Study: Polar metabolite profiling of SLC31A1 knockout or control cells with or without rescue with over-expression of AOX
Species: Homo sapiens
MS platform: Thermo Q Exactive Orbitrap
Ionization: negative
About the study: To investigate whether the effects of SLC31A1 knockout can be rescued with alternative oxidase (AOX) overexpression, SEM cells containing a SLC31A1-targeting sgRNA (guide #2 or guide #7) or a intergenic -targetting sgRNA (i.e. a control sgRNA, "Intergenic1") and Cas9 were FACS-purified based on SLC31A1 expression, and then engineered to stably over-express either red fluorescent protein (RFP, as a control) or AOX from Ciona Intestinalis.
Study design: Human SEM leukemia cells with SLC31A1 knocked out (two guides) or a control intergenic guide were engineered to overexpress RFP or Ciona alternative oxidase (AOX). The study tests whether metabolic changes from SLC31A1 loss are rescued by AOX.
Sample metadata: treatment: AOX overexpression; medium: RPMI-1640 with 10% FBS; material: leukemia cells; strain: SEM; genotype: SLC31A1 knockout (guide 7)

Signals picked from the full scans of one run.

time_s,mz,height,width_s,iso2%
596,102.028,2.0e5,30,-
596,259.985,1.2e5,4,-
596,454.092,1.1e5,47,-
596,263.018,1.0e5,3,-
596,313.045,1.0e5,10,-
596,541.084,9.8e4,10,-
596,100.987,9.4e4,12,-
596,338.074,8.0e4,4,-
596,397.044,7.9e4,22,-
596,258.039,7.0e4,9,-
598,112.988,7.0e5,44,-
598,361.019,4.3e5,7,-
598,147.025,2.1e5,6,-
598,153.031,1.7e5,60,-
598,168.991,1.5e5,12,-
598,175.017,1.5e5,7,-
598,249.026,1.3e5,19,-
598,128.007,1.2e5,23,-
598,505.032,9.0e4,6,-
598,322.079,7.8e4,28,-
598,185.009,7.6e4,6,-
599,231.051,1.2e6,12,-
599,395.027,1.3e5,24,-
599,559.098,1.2e5,15,-
599,343.078,8.6e4,21,-
599,406.032,9.7e5,8,-
599,424.043,8.9e5,9,-
599,417.053,5.8e5,14,-
599,440.999,3.5e5,7,-
599,147.037,2.4e5,16,-
599,320.063,2.0e5,48,-
599,153.990,1.4e5,10,-
599,129.031,1.2e5,35,-
599,147.078,1.2e5,7,-
599,112.004,1.1e5,28,-
599,129.059,1.0e5,6,-
599,102.020,1.0e5,15,-
599,458.904,9.8e4,7,-
599,161.036,9.7e4,37,-
599,422.990,8.5e4,8,-
599,600.120,8.4e4,9,-
599,114.056,8.1e4,11,-
599,453.995,8.0e4,7,-
599,291.072,7.3e4,7,-
599,322.981,7.2e4,11,-
599,518.976,7.1e4,7,-
599,633.027,7.1e4,4,-
599,582.110,7.0e4,12,-
600,399.042,7.2e5,14,-
600,439.035,9.6e4,4,-
600,426.960,8.2e4,12,-
601,115.040,1.6e5,91,-
601,189.021,1.4e5,15,-
601,283.067,1.3e5,21,-
601,233.011,1.1e5,14,-
601,613.144,1.1e5,9,-
601,418.057,1.0e5,12,-
601,377.035,9.4e4,12,-
601,223.025,9.0e4,9,-
602,257.982,3.0e5,3,-
602,634.048,2.4e5,13,-
602,531.051,8.0e4,12,-
602,602.988,8.0e4,6,-
602,201.004,9.2e5,20,-
602,377.014,3.4e5,10,-
602,421.025,2.9e5,15,-
602,400.046,1.5e5,11,-
602,207.005,1.3e5,6,-
602,571.079,1.2e5,14,-
602,656.027,9.3e4,17,-
602,159.030,9.0e4,17,-
603,598.104,1.1e5,12,-
604,422.027,1.4e6,11,-
604,76.012,4.0e5,14,-
604,342.077,3.9e5,30,-
604,426.041,3.9e5,15,-
604,118.999,3.0e5,14,-
604,251.041,2.2e5,21,-
604,96.977,1.9e5,127,-
604,114.020,1.5e5,53,-
604,77.013,1.2e5,11,-
604,183.030,9.1e4,6,-
604,319.068,8.0e4,5,-
605,549.094,1.0e5,17,-
605,456.994,7.3e4,14,-
605,127.004,1.3e6,27,-
605,209.020,3.6e5,20,-
605,197.994,1.7e5,9,-
605,163.031,1.6e5,9,-
605,197.977,1.6e5,31,-
605,207.023,1.3e5,8,-
605,452.994,8.8e4,12,-
605,247.031,7.5e4,11,-
605,75.026,6.7e4,6,-
606,437.020,8.4e5,12,-
606,228.997,5.7e5,17,-
606,459.002,1.9e5,11,-
607,438.983,1.4e5,11,-
607,593.102,1.2e5,18,-
607,237.125,1.1e5,12,-
